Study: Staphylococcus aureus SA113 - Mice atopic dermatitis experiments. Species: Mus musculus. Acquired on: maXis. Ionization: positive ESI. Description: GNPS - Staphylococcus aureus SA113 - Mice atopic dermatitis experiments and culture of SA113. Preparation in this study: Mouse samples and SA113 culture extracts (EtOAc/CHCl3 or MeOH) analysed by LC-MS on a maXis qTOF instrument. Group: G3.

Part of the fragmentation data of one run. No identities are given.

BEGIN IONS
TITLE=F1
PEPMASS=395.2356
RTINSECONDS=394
96.085 5
177.113 7
181.085 4
195.120 10
226.223 4
238.104 7
255.154 4
279.177 4
291.200 3
301.245 4
317.232 4
321.237 4
333.295 3
349.227 3
360.291 3
369.228 3
375.290 4
377.264 7
377.313 6
393.284 4
393.355 5
395.241 100
END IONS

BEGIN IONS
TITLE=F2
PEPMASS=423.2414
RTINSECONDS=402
162.982 10
180.950 4
180.988 100
181.985 6
198.996 7
237.054 29
238.053 7
293.116 22
311.123 14
349.174 25
367.189 28
368.191 4
421.215 4
END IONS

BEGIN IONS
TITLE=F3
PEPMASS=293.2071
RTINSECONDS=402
95.045 32
96.054 100
151.099 43
167.144 29
177.127 56
193.082 29
197.127 44
209.156 20
214.045 16
223.138 30
233.148 41
235.102 31
238.122 35
247.195 39
275.183 24
277.227 45
END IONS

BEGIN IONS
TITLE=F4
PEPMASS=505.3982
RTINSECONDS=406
89.059 7
98.106 10
145.123 100
146.111 7
146.126 8
149.101 7
207.132 7
233.112 8
234.131 8
235.167 7
253.184 6
267.143 6
279.175 8
289.227 8
307.189 6
311.172 6
327.201 7
468.335 7
469.373 5
489.320 5
490.350 5
502.261 5
END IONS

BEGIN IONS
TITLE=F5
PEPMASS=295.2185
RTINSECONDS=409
97.103 16
101.927 20
113.095 16
139.110 22
151.105 15
163.071 19
167.128 13
186.064 5
233.188 16
238.194 7
240.982 5
261.103 15
277.212 17
279.236 14
293.204 26
293.250 15
295.221 100
END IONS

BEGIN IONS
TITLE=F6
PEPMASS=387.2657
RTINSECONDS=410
97.107 7
107.089 6
125.098 17
135.078 6
139.075 8
153.090 12
155.107 8
171.104 6
171.139 12
199.129 13
217.146 100
218.146 16
219.146 6
239.130 8
239.161 7
241.140 11
251.197 8
288.138 6
339.353 5
351.356 6
353.251 7
359.241 20
END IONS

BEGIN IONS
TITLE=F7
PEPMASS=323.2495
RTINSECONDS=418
137.093 32
181.085 17
192.975 10
217.157 11
219.005 28
262.114 14
263.275 14
276.192 35
278.219 24
281.162 16
284.131 10
291.003 10
306.256 36
307.262 100
318.719 14
321.168 34
321.238 45
END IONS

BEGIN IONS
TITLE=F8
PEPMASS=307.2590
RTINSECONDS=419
95.085 43
109.106 19
115.075 19
123.116 37
133.104 27
135.121 32
151.114 18
151.154 21
159.113 27
169.127 19
173.129 27
175.035 17
201.157 44
205.155 24
209.151 23
226.189 22
250.111 29
261.219 79
262.216 17
267.088 30
305.132 15
307.260 100
END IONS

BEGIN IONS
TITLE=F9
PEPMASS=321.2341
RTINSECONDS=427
177.128 64
191.049 100
199.158 54
205.160 88
237.183 85
277.220 71
305.133 75
319.165 68
END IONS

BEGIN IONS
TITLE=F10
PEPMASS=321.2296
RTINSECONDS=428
81.071 100
179.066 77
193.102 85
205.127 56
209.158 84
249.204 29
257.186 84
262.150 54
277.228 46
319.217 31
END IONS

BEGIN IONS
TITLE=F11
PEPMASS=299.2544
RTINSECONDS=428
165.133 15
208.220 14
217.191 31
217.219 21
219.216 11
225.208 5
237.217 26
239.123 14
239.234 21
253.219 13
271.225 100
272.217 6
272.764 6
273.004 4
279.232 12
282.282 6
283.168 13
283.268 32
297.192 14
297.286 5
END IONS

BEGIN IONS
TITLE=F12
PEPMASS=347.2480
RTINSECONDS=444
79.051 96
115.078 88
123.114 53
191.068 71
245.225 43
255.054 25
266.245 47
272.994 24
345.161 61
345.245 100
END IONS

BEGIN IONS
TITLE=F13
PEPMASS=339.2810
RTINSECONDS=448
157.097 8
167.035 5
167.149 5
177.135 11
179.139 7
181.162 6
195.133 8
197.226 5
207.029 6
214.871 3
277.222 11
279.121 3
283.708 3
292.154 9
335.918 2
337.046 2
337.108 3
337.164 9
337.195 7
337.264 10
339.284 100
END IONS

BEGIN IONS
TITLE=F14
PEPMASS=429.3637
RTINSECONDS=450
95.081 52
97.104 39
109.089 43
155.104 47
156.101 39
166.092 45
169.100 43
171.115 42
173.135 43
175.113 100
184.129 56
195.098 48
215.177 46
228.159 52
238.158 47
285.245 52
303.233 42
337.291 48
391.345 42
394.364 43
411.363 82
412.372 81
END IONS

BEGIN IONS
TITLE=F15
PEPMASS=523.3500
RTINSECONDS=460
161.146 14
177.161 24
197.076 19
197.155 16
209.070 14
212.099 19
239.112 17
251.130 17
257.226 14
267.132 15
315.227 14
322.201 18
337.092 21
347.911 17
349.196 14
350.278 14
368.302 17
375.219 14
409.194 14
463.421 16
521.333 100
521.362 67
END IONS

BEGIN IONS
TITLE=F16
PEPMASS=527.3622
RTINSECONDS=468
111.085 24
145.096 19
173.118 18
175.148 76
187.145 31
192.094 18
201.162 38
219.174 49
241.196 23
247.168 25
249.173 22
270.234 21
273.178 23
287.204 22
299.236 21
357.243 64
408.337 26
449.337 60
450.348 26
462.373 19
467.352 100
469.338 28
END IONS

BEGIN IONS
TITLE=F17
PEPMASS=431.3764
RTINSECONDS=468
95.081 10
166.087 12
173.128 15
178.169 13
189.122 13
189.167 13
199.157 11
208.146 13
236.113 13
287.275 11
330.297 10
348.337 9
385.363 13
396.368 11
397.385 17
402.333 13
411.304 16
411.377 12
413.376 100
414.367 28
429.239 14
429.370 11
END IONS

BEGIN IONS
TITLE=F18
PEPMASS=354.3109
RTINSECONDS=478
75.004 10
76.996 15
99.063 13
101.043 22
111.066 23
111.115 17
123.117 11
130.072 11
140.067 9
147.078 12
193.078 11
202.075 10
253.281 12
273.216 14
313.292 30
314.306 11
331.299 100
332.308 32
333.293 20
333.317 11
336.301 10
352.179 17
END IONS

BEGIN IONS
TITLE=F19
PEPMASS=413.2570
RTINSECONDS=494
135.112 73
156.932 15
171.113 53
173.126 78
177.124 69
192.071 22
201.161 51
224.097 85
238.943 50
240.017 49
241.873 24
242.886 41
268.220 72
268.248 55
301.129 53
379.308 54
393.353 82
394.372 60
395.367 77
397.198 72
411.241 71
411.367 100
END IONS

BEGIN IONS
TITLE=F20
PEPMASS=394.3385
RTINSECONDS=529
111.114 53
195.104 40
209.236 28
211.154 64
233.151 37
250.112 32
251.132 24
251.164 40
269.185 26
293.217 29
296.098 35
297.337 29
321.103 21
322.261 49
323.257 100
324.262 22
337.237 37
376.246 41
379.239 36
392.167 40
392.218 29
392.323 31
END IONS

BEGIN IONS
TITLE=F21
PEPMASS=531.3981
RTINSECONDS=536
83.082 5
97.102 15
105.000 49
107.000 9
123.012 17
134.030 6
159.018 5
187.091 6
197.078 8
219.098 6
241.212 5
273.189 34
291.197 15
305.147 5
345.172 8
345.208 44
346.205 19
364.214 6
399.188 6
471.223 5
529.462 14
531.402 100
END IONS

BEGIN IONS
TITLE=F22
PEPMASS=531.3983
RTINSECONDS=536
97.066 25
97.100 22
105.000 96
106.004 61
106.999 36
111.098 24
111.114 41
123.008 28
124.012 28
177.016 24
221.154 23
222.188 24
273.188 51
274.192 54
289.146 19
291.167 21
291.196 69
345.205 100
473.386 21
514.591 21
529.235 21
529.445 23
END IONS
